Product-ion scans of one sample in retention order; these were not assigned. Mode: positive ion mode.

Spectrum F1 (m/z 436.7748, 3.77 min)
177.1116 999
261.0707 701
272.1120 557
219.1203 532
222.1333 517
355.0310 517
289.0548 507
307.1139 497
273.0021 472
335.1334 462
303.1118 457
384.0511 447
256.1271 432
220.0288 412
264.1503 408
364.2190 408
377.0912 408
250.1169 403
216.1273 398
355.1231 393
300.0687 373
288.0455 363

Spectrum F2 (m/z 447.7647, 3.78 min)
425.2197 999
375.2215 731
445.3120 659
387.0643 546
285.1370 525
379.0139 525
332.0399 515
194.9928 505
425.7192 500
300.0381 495
335.2678 484
337.1707 479
429.1288 474
235.1314 453
261.1275 448
243.1291 433
338.9719 427
238.0673 422
304.1433 407
429.1958 407
197.0440 402
177.1137 397

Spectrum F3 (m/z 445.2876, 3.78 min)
205.0752 999
284.1382 815
263.1069 614
271.1256 554
330.0860 538
285.0582 532
243.0315 510
425.7368 510
259.1297 500
260.1392 483
426.2261 483
312.1831 467
328.0064 456
358.9288 451
189.0444 445
359.2260 445
234.9844 440
228.0641 434
257.1917 407
425.2155 407
217.1029 402
331.9265 402

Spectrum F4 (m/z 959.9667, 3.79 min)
957.9900 999
583.8304 161
595.9304 161
502.5538 140
412.8015 138
585.5068 138
776.9100 135
923.0220 135
525.1550 132
614.0038 129
473.2621 118
356.0590 115
701.5999 115
570.9938 108
579.1133 105
633.9522 105
634.1133 103
812.0424 103
534.8828 100
634.9733 100
511.2115 98
592.0479 98

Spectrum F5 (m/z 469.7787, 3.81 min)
375.2020 999
166.0882 760
463.2460 623
435.2234 599
391.1830 582
419.2381 542
447.7012 510
187.0708 493
177.1149 477
193.0852 433
196.0831 413
188.1007 392
247.0804 392
271.1286 388
447.2390 380
255.0760 376
293.1821 376
278.0948 360
358.1776 348
218.0906 344

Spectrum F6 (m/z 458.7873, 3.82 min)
177.1091 999
290.0049 818
269.0288 810
260.0139 787
234.0848 708
283.0915 708
388.0383 708
440.0594 700
265.1596 653
283.1549 629
233.0914 621
457.1841 621
349.0195 614
344.2489 598
417.6678 598
262.0852 590
333.0761 590
425.1540 590
438.1263 590
221.1471 582
444.1457 559
261.0090 551

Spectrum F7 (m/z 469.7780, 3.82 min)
447.2378 999
240.1116 664
435.2447 626
349.1764 582
331.1707 528
463.2419 515
309.1969 494
437.2208 491
251.0799 474
345.1587 403
375.2068 376
258.0720 362
419.2195 356
297.1352 349
243.7771 345
304.1231 339
250.8990 335
249.1017 325
323.1822 318
435.2054 312

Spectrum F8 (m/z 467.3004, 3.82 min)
447.2372 999
251.0818 754
254.0573 602
386.8859 583
262.1203 563
421.2358 548
354.2352 519
248.0864 500
261.1158 495
327.2154 485
363.1430 485
188.0698 475
299.1259 470
364.2165 465
340.9272 455
299.0760 446
219.1255 431
297.0797 431
198.1110 411
285.0821 397
221.1427 382
326.9745 377

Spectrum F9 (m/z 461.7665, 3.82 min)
199.1062 999
411.1077 949
396.1696 923
257.0798 890
248.0644 798
256.9006 789
232.0076 747
443.2126 730
218.1113 705
215.0889 697
384.2867 697
435.2143 655
298.3716 638
397.0244 638
459.1229 630
251.1176 613
436.2267 604
386.2373 596
266.1132 588
243.1209 579
290.2875 571
383.0833 571

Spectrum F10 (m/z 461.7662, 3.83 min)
280.0649 999
391.2604 779
346.6968 755
287.1447 747
227.1423 732
441.7892 708
343.1953 669
293.0818 637
383.1556 621
265.1354 614
330.0119 614
358.4237 614
289.0935 590
430.2775 574
459.2669 574
399.2347 551
279.0284 511
439.0731 503
257.0761 472
305.1582 464
401.1644 448
234.1301 440

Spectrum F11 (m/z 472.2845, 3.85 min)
469.7502 999
346.0204 742
470.2561 729
469.2449 660
330.1582 616
403.7101 572
422.1578 559
443.1493 547
470.7575 528
297.0779 509
381.1450 509
192.1396 503
261.8777 496
463.2529 484
266.1123 465
457.2388 465
419.2239 421
422.4293 409
335.0130 396
191.0654 383
438.2200 383
378.2844 377

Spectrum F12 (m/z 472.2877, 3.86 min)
249.0997 999
212.0884 983
349.2362 962
177.1093 909
469.7539 849
247.0951 789
354.1710 736
470.2781 729
249.1653 721
273.0679 721
319.0780 721
261.1401 676
267.0092 676
257.1490 653
371.2357 653
381.1124 646
245.1299 631
384.0353 608
391.1459 608
335.0609 601
263.1195 586
364.9821 586

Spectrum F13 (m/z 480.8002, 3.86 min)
177.1086 999
393.2087 823
195.1214 756
267.1750 722
338.2106 614
344.1310 607
221.1296 587
357.1524 587
169.0995 567
401.1476 567
403.0823 567
401.9964 547
345.2326 533
367.2236 533
233.1623 526
353.0700 526
286.1879 520
285.1046 500
366.1537 500
253.0962 493
277.0996 493
290.0576 493

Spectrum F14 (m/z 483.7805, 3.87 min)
239.1456 999
177.1105 980
217.1041 872
196.0681 725
347.1573 706
262.1345 623
327.1944 617
221.1409 547
320.3308 535
435.0441 535
444.5049 535
398.9435 516
331.2249 509
332.1802 509
383.1833 509
299.1977 484
264.0789 477
463.2426 477
468.2485 471
338.9064 465
481.2921 465
419.2362 458

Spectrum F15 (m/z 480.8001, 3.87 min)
239.1516 999
319.1275 746
179.1227 634
196.0935 634
325.2132 600
398.1220 584
479.2033 556
321.2095 550
177.1090 544
201.0046 533
349.2339 528
215.0816 522
419.2316 522
233.0834 517
284.1503 511
227.1120 500
375.1939 500
251.1065 488
346.2289 460
347.1476 455
295.1942 449
315.1676 449

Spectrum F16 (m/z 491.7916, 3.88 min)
469.2367 999
305.1606 945
284.1393 897
372.6812 829
476.1663 768
267.1563 755
279.1273 734
464.8357 632
300.0650 625
490.2605 625
307.1619 612
328.1325 585
471.1614 578
479.2318 578
328.0966 564
430.3038 564
481.2469 551
324.1991 544
435.2389 544
325.0132 537
385.2937 510
371.1918 496

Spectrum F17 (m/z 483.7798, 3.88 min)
247.0716 999
209.0760 953
387.9627 837
211.0983 759
264.0921 736
467.1803 728
442.2410 689
257.2478 643
239.1496 627
319.0467 627
334.1699 619
205.1180 612
453.1552 612
393.1967 604
319.0663 596
435.2289 596
271.1596 573
482.2744 565
335.1993 550
481.2662 550
287.0572 542
317.1669 542

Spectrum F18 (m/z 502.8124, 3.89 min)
225.0779 999
501.2833 920
228.1069 771
286.1932 747
273.1356 692
351.2489 692
221.1336 629
459.2737 621
479.2510 621
245.0655 606
243.1318 598
307.2052 590
326.0927 590
391.2432 582
485.1560 582
335.1132 566
390.0408 559
235.0602 551
396.1424 551
499.0291 535
299.1707 527
341.0401 527

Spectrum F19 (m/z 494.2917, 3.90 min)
491.2672 999
492.7587 849
491.7592 749
227.1446 569
190.0970 559
177.1097 550
325.1697 519
263.0249 480
319.0613 449
192.0993 435
351.0303 399
439.2892 390
379.2266 385
437.0313 380
376.1334 375
262.1262 370
435.2207 365
490.7426 365
401.0494 360
233.0688 355
345.9936 355
420.2507 349

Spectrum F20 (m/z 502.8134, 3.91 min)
177.1074 999
500.2556 633
355.1555 622
277.1450 592
362.0984 587
329.0844 578
390.0378 547
321.0610 537
305.0262 517
420.2271 497
319.2090 462
331.1003 462
219.0510 447
376.2135 447
380.1088 442
275.1795 432
359.0703 432
382.0354 432
195.1252 427
184.8927 422
289.0190 422
433.1949 417

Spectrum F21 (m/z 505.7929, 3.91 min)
479.2484 999
481.2590 780
287.1498 742
404.1828 641
449.1359 625
295.1859 609
180.1023 588
433.4818 588
175.1153 545
283.1680 518
338.0131 518
177.1291 513
279.0711 513
453.2243 491
243.1205 486
299.1698 475
226.0227 454
322.0677 443
459.7574 427
235.0147 422
432.0439 422

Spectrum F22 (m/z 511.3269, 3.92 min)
509.2801 999
291.1352 937
190.1167 883
493.3184 875
388.1006 852
391.2009 852
424.4814 805
335.2714 790
331.1768 775
424.1482 751
330.9763 728
325.0428 713
269.0758 697
292.2083 689
343.1078 674
421.2915 658
442.9859 658
415.2543 627
485.0968 627
386.4729 612
330.0853 589
507.4919 589

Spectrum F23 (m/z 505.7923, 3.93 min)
363.2037 999
257.0774 990
428.0861 927
201.1299 891
287.1334 855
411.1644 828
274.9426 801
265.1436 792
302.9798 792
395.4877 783
457.2878 774
453.1409 765
311.0552 756
280.0766 747
331.1758 720
304.2613 711
327.1728 711
373.0146 711
237.1722 684
451.9969 684
272.2012 675
412.9937 675

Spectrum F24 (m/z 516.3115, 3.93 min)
513.2720 999
513.7947 974
331.1588 748
312.1914 742
295.2082 658
433.4827 625
365.1330 619
180.9735 606
453.9710 606
363.1136 587
404.0674 587
493.1035 567
404.9933 554
209.1151 542
212.0412 542
301.0931 542
225.0779 522
215.1387 516
435.2328 503
178.0168 490
257.1316 490
457.1216 490

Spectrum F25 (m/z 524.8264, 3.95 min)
312.1945 999
283.1780 952
222.1411 757
302.1625 626
265.1591 599
332.1445 594
365.0168 562
213.1013 541
177.1071 531
221.1335 520
349.1818 520
441.1979 505
487.2028 505
275.1298 500
341.1494 494
217.1060 473
406.7631 463
303.1039 452
479.2448 452
302.0310 442
334.0055 442
424.0684 442

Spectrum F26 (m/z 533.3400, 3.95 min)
312.1985 999
213.0901 437
177.1101 385
375.2035 346
221.1435 337
437.2394 291
464.1144 259
372.1978 241
305.0687 233
463.1210 205
330.8575 168
479.2585 167
302.0641 153
313.2042 153
525.2963 152
293.1708 148
215.0574 145
509.3016 144
397.1942 135
368.9685 134
507.2666 134

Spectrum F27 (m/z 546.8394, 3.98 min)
177.1123 999
463.2481 742
309.1851 494
357.0799 454
221.1361 448
479.2477 448
463.1255 411
545.2949 371
213.0874 364
424.4626 364
424.0502 348
181.0690 341
325.1857 341
369.0283 334
177.0502 331
283.1882 328
380.2380 317
219.1192 314
545.3263 307
393.2077 304
346.0437 294
244.1581 287

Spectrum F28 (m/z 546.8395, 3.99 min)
177.1122 999
299.0528 236
331.1675 227
527.2995 200
309.0947 186
166.0807 177
421.2614 172
221.1409 170
412.9837 167
545.1611 167
415.9587 161
318.0894 160
417.2244 158
544.2936 158
323.0589 153
399.9739 153
510.1812 151
309.1454 145
526.1231 144
195.1318 142
407.4893 142
266.1669 140

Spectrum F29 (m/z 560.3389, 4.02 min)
557.2961 999
557.8011 484
177.1112 478
314.0370 332
175.0964 321
168.1109 311
419.1169 284
327.1951 275
221.1448 265
331.2140 245
424.4657 245
451.5064 245
176.0852 238
451.9904 233
203.0233 226
558.7928 224
277.2113 221
508.0082 210
259.1174 208
202.1133 205
343.9700 203
243.1572 201

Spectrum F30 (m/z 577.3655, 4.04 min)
221.1355 999
327.1998 870
177.1105 747
481.2447 731
331.1714 633
532.7528 587
347.1705 561
386.1193 546
397.2748 546
522.1360 536
277.0893 530
309.1869 520
240.1077 500
333.1163 500
373.1215 489
470.1205 484
405.0793 463
507.2721 463
326.2145 458
393.1994 443
200.9983 438
453.1306 422

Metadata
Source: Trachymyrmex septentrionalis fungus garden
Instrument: maXis
Method: C18 reversed phase, ESI, maXis Q-TOF
Material: fungus garden
Extract: dichloromethane/methanol
Study: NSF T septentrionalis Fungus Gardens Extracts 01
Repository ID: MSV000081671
